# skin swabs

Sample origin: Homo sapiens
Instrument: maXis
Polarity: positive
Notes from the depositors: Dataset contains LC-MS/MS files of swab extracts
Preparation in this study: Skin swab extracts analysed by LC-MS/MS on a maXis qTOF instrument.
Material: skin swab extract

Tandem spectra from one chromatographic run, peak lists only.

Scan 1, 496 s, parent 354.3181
77.009;3 / 100.068;3 / 101.043;3 / 111.117;4 / 113.077;3 / 129.072;7 / 131.074;2 / 295.279;4 / 313.292;10 / 314.299;6 / 331.301;45 / 332.310;10 / 336.301;3 / 354.318;100

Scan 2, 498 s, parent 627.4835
117.094;27 / 233.174;15 / 261.220;100 / 262.229;25 / 271.275;14 / 282.041;15 / 319.259;47 / 320.263;19 / 355.069;15 / 371.106;16 / 372.719;16 / 377.303;17 / 554.370;14 / 627.478;35

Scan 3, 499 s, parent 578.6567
89.063;5 / 147.102;9 / 173.115;6 / 250.191;5 / 282.283;5 / 414.752;6 / 443.069;6 / 501.877;4 / 526.676;9 / 571.353;4 / 575.392;11 / 575.884;9 / 576.410;6 / 578.661;100

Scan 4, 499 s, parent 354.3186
99.061;6 / 107.054;3 / 111.046;3 / 115.062;3 / 129.075;5 / 228.123;3 / 295.281;4 / 312.049;3 / 313.288;12 / 314.296;6 / 331.303;62 / 332.303;22 / 336.308;8 / 354.318;100

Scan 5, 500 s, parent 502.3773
115.074;21 / 115.108;48 / 117.091;100 / 127.077;18 / 156.017;31 / 173.159;65 / 175.136;90 / 176.111;26 / 233.180;71 / 289.753;20 / 327.836;29 / 333.195;21 / 335.063;21 / 383.187;21

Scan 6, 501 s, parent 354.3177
75.028;25 / 91.054;23 / 98.986;25 / 111.124;29 / 129.072;26 / 153.164;21 / 170.104;28 / 180.881;36 / 204.888;26 / 264.273;27 / 314.291;20 / 329.263;23 / 331.307;100 / 332.300;30

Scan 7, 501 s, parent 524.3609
95.084;4 / 101.085;5 / 115.112;5 / 117.090;13 / 173.151;5 / 178.117;4 / 255.152;4 / 272.135;4 / 357.234;4 / 441.354;6 / 505.365;5 / 522.456;6 / 522.590;9 / 524.360;100

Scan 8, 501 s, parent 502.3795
80.948;23 / 99.082;25 / 115.108;30 / 117.090;100 / 147.108;26 / 173.160;26 / 175.127;40 / 190.206;19 / 227.124;21 / 232.125;28 / 405.856;21 / 443.330;19 / 493.305;29 / 500.355;38

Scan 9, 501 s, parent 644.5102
125.131;34 / 135.082;24 / 176.112;23 / 239.125;23 / 247.065;22 / 271.260;22 / 284.806;26 / 295.190;24 / 301.251;36 / 319.256;28 / 430.798;26 / 627.479;38 / 642.444;27 / 644.503;100

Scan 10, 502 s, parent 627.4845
127.149;27 / 149.124;7 / 163.110;6 / 177.129;8 / 251.166;8 / 261.221;100 / 262.222;27 / 287.210;6 / 319.261;49 / 320.270;15 / 377.285;9 / 435.356;9 / 625.916;7 / 627.476;20

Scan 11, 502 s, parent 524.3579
81.033;23 / 117.093;15 / 173.153;16 / 191.133;17 / 228.127;12 / 268.830;13 / 288.046;14 / 290.245;10 / 316.851;14 / 371.248;21 / 505.348;12 / 507.401;10 / 522.578;32 / 524.355;100

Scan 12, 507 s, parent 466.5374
89.066;7 / 196.993;7 / 230.042;7 / 239.234;4 / 271.146;6 / 297.823;5 / 298.342;4 / 300.359;4 / 327.116;6 / 422.716;4 / 422.972;5 / 447.212;6 / 448.795;6 / 466.532;100

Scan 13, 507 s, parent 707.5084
101.099;3 / 175.131;10 / 183.143;3 / 228.129;3 / 251.191;4 / 262.190;5 / 511.385;3 / 582.355;3 / 616.008;4 / 646.670;3 / 703.535;3 / 704.448;4 / 704.524;6 / 707.507;100

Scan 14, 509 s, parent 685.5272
101.097;17 / 116.079;16 / 147.103;14 / 151.093;18 / 193.150;14 / 261.222;100 / 291.212;17 / 309.205;17 / 319.260;45 / 377.300;16 / 419.273;21 / 658.094;21 / 683.434;22 / 685.528;41

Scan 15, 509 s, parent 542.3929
81.032;54 / 95.066;13 / 115.111;14 / 117.089;13 / 173.155;100 / 174.155;15 / 231.144;13 / 231.204;13 / 233.201;13 / 311.235;14 / 348.286;13 / 358.052;12 / 501.359;12 / 540.528;16

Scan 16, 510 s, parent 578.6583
109.102;4 / 158.124;4 / 226.081;5 / 230.192;5 / 310.924;4 / 445.983;4 / 447.391;1 / 449.226;1 / 535.714;3 / 536.900;3 / 541.150;4 / 575.387;4 / 576.423;5 / 578.656;100

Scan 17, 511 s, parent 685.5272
85.100;6 / 105.083;6 / 133.103;6 / 175.106;7 / 175.133;14 / 228.122;6 / 233.178;11 / 261.221;100 / 262.225;17 / 309.206;24 / 319.268;31 / 320.271;8 / 683.441;7 / 685.528;13

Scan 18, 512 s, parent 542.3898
81.036;36 / 115.110;100 / 117.090;39 / 173.154;96 / 174.155;23 / 175.132;28 / 185.139;23 / 214.157;22 / 255.154;22 / 289.234;32 / 347.276;32 / 360.252;23 / 387.275;25 / 429.263;29

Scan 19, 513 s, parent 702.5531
113.063;24 / 117.089;33 / 127.141;22 / 182.124;21 / 261.220;100 / 262.225;54 / 366.787;21 / 446.713;21 / 493.392;23 / 686.504;21 / 699.477;29 / 699.977;52 / 700.476;41 / 702.551;84

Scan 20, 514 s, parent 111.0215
110.074;94 / 111.041;24 / 111.054;26 / 111.092;100

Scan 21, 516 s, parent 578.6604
87.044;6 / 116.136;4 / 140.082;5 / 171.180;4 / 228.127;6 / 307.230;4 / 327.340;4 / 327.383;4 / 376.216;5 / 469.683;5 / 536.357;5 / 562.405;4 / 576.375;5 / 578.658;100

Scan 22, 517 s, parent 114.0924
113.074;13 / 114.065;16 / 114.091;100

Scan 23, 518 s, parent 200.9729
107.046;18 / 114.954;19 / 137.965;28 / 138.958;18 / 141.938;29 / 142.936;28 / 172.133;17 / 182.964;100 / 184.150;29 / 200.975;42

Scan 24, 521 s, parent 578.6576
115.112;10 / 173.157;5 / 208.126;6 / 215.037;5 / 233.175;8 / 240.978;6 / 256.155;5 / 298.753;6 / 299.356;7 / 351.255;7 / 369.251;5 / 485.337;7 / 576.405;5 / 578.658;100

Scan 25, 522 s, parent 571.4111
81.036;13 / 115.111;28 / 117.089;27 / 173.153;100 / 185.132;24 / 214.157;22 / 231.197;31 / 233.175;32 / 273.164;16 / 289.232;11 / 347.281;20 / 371.234;16 / 544.401;11 / 561.413;13

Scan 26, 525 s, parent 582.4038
173.152;4 / 297.187;4 / 313.297;3 / 331.206;3 / 352.847;3 / 396.105;4 / 401.224;3 / 538.289;3 / 578.658;7 / 579.663;9 / 579.937;3 / 580.591;3 / 580.670;7 / 582.405;100

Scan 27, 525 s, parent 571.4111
115.069;22 / 115.112;100 / 159.134;22 / 173.152;51 / 185.135;49 / 214.152;38 / 231.192;53 / 233.179;28 / 284.818;22 / 311.211;24 / 315.182;36 / 347.274;32 / 348.276;22 / 387.262;23

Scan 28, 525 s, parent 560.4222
90.978;30 / 101.097;26 / 107.966;21 / 115.116;95 / 116.085;31 / 117.091;100 / 118.098;37 / 173.152;45 / 175.130;64 / 208.890;22 / 242.860;22 / 248.133;22 / 284.823;21 / 320.964;25

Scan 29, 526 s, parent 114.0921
113.072;9 / 114.061;14 / 114.093;100

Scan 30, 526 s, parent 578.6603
149.115;4 / 213.214;4 / 244.089;5 / 256.829;5 / 270.991;4 / 271.256;5 / 298.268;6 / 331.002;4 / 411.283;5 / 421.349;4 / 429.280;5 / 547.363;5 / 572.421;4 / 578.658;100

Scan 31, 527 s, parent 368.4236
111.115;10 / 198.864;7 / 208.891;9 / 228.125;9 / 247.019;2 / 247.065;2 / 269.795;10 / 277.038;7 / 299.846;7 / 310.176;6 / 323.039;11 / 341.058;9 / 366.373;4 / 368.424;100

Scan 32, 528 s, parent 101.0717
100.063;11 / 101.005;25 / 101.054;19 / 101.073;100

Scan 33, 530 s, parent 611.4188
127.075;3 / 173.154;7 / 214.144;4 / 228.118;7 / 233.179;4 / 271.270;4 / 275.890;3 / 310.304;4 / 326.339;3 / 341.014;3 / 482.315;3 / 539.539;3 / 563.380;3 / 611.423;100

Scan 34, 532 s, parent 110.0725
109.077;75 / 110.073;100

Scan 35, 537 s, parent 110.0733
90.509;41 / 106.462;5 / 110.070;100

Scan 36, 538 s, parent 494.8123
109.099;34 / 175.036;36 / 228.120;100 / 240.011;32 / 262.847;34 / 274.803;51 / 344.025;33 / 415.123;32 / 428.218;31 / 449.803;34 / 453.777;56 / 472.803;37 / 475.386;42 / 476.398;33

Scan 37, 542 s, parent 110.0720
109.076;20 / 110.073;100

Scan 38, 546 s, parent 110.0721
109.077;40 / 110.071;100

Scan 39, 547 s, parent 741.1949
147.063;26 / 149.043;35 / 221.086;38 / 228.125;23 / 265.023;25 / 281.051;71 / 301.060;24 / 327.958;26 / 341.996;24 / 355.067;42 / 429.097;53 / 503.105;100 / 504.106;35 / 505.111;29

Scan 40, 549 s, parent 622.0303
115.070;11 / 117.091;10 / 173.121;11 / 173.165;11 / 175.130;9 / 289.941;9 / 290.940;9 / 331.961;10 / 540.005;10 / 558.026;8 / 588.287;8 / 602.003;10 / 620.073;9 / 622.025;100

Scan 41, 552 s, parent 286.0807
172.008;29 / 197.872;20 / 201.168;23 / 220.863;25 / 222.860;13 / 228.121;100 / 233.898;41 / 242.127;17 / 243.890;56 / 245.874;16 / 247.166;19 / 252.111;13 / 263.886;14 / 284.293;23

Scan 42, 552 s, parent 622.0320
133.097;8 / 228.119;6 / 351.957;10 / 373.970;6 / 413.982;6 / 477.995;7 / 531.705;7 / 540.008;7 / 578.049;6 / 592.644;6 / 619.402;6 / 619.448;6 / 620.010;7 / 622.028;100

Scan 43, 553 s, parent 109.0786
109.078;100

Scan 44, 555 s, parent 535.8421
201.861;35 / 281.297;45 / 282.283;91 / 299.304;42 / 318.793;62 / 319.801;50 / 334.220;35 / 363.794;80 / 379.779;34 / 421.234;34 / 453.780;79 / 471.798;100 / 487.811;70 / 489.799;42

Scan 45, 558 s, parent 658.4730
115.078;29 / 115.108;66 / 117.095;32 / 148.047;24 / 158.133;31 / 173.157;45 / 174.163;37 / 175.134;100 / 214.167;36 / 228.118;55 / 231.191;27 / 371.238;46 / 543.376;49 / 619.399;27

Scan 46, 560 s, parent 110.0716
109.039;21 / 109.077;30 / 110.053;21 / 110.074;100

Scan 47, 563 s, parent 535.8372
218.862;24 / 273.793;27 / 274.805;23 / 281.298;100 / 282.283;86 / 299.299;54 / 362.810;28 / 363.789;47 / 408.787;30 / 453.788;80 / 471.799;96 / 489.805;33 / 494.796;23 / 532.780;23

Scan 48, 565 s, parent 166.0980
149.085;16 / 166.100;100

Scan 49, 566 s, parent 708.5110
327.078;33 / 383.141;26 / 439.202;72 / 495.264;98 / 496.265;28 / 551.331;39 / 552.332;23 / 607.390;56 / 608.395;31 / 663.454;100 / 664.463;32 / 665.462;13 / 669.464;10 / 708.519;93

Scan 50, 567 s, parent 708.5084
327.080;22 / 383.136;18 / 439.202;42 / 440.209;12 / 495.263;64 / 496.269;28 / 551.326;61 / 552.326;11 / 607.391;45 / 608.403;11 / 663.453;71 / 664.460;34 / 665.462;9 / 708.512;100

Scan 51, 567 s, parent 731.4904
101.095;16 / 176.996;13 / 217.098;13 / 244.048;18 / 270.140;14 / 439.203;17 / 663.457;16 / 664.460;21 / 686.439;85 / 687.447;100 / 688.451;23 / 698.992;27 / 727.472;18 / 731.493;53

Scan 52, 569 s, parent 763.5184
101.073;100 / 133.087;17 / 157.107;22 / 371.092;14 / 467.189;17 / 475.917;13 / 601.491;17 / 604.398;25 / 607.367;16 / 698.977;14 / 699.017;15 / 699.479;22 / 707.718;23 / 759.670;16

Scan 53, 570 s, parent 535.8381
113.136;34 / 243.988;20 / 274.802;69 / 282.276;83 / 283.286;36 / 299.307;24 / 318.794;71 / 334.820;24 / 363.789;69 / 408.786;25 / 453.776;42 / 471.794;100 / 489.809;71 / 512.823;44

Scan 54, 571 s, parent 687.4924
97.104;34 / 115.110;69 / 117.092;37 / 161.120;30 / 173.155;100 / 175.132;31 / 175.163;33 / 243.180;35 / 297.210;35 / 311.220;54 / 444.293;35 / 478.914;34 / 619.467;33 / 685.435;77

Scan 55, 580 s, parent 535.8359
236.873;27 / 246.805;41 / 273.789;59 / 274.810;33 / 282.278;47 / 289.021;27 / 318.792;78 / 363.787;100 / 408.790;81 / 426.797;38 / 453.792;42 / 471.792;88 / 489.801;85 / 494.811;47

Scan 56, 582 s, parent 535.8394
98.985;34 / 271.808;30 / 274.802;47 / 282.283;38 / 316.799;28 / 318.792;54 / 363.793;53 / 379.788;30 / 381.806;46 / 408.783;100 / 453.789;45 / 471.801;61 / 489.807;76 / 489.842;31

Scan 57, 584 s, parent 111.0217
91.012;70 / 91.992;13 / 111.020;100

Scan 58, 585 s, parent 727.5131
87.043;3 / 101.094;9 / 115.078;4 / 115.115;4 / 173.161;3 / 243.187;6 / 427.298;4 / 446.074;4 / 573.865;4 / 663.413;4 / 682.141;3 / 725.015;10 / 725.533;12 / 727.505;100

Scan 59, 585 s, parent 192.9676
109.925;6 / 134.971;23 / 149.937;5 / 150.940;28 / 151.942;100 / 152.946;63 / 169.952;48 / 170.973;25

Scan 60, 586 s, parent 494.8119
187.026;25 / 190.874;25 / 201.848;24 / 246.811;23 / 249.062;28 / 292.000;25 / 306.218;25 / 316.794;25 / 318.792;37 / 319.798;51 / 381.815;24 / 453.783;51 / 471.796;100 / 489.813;69
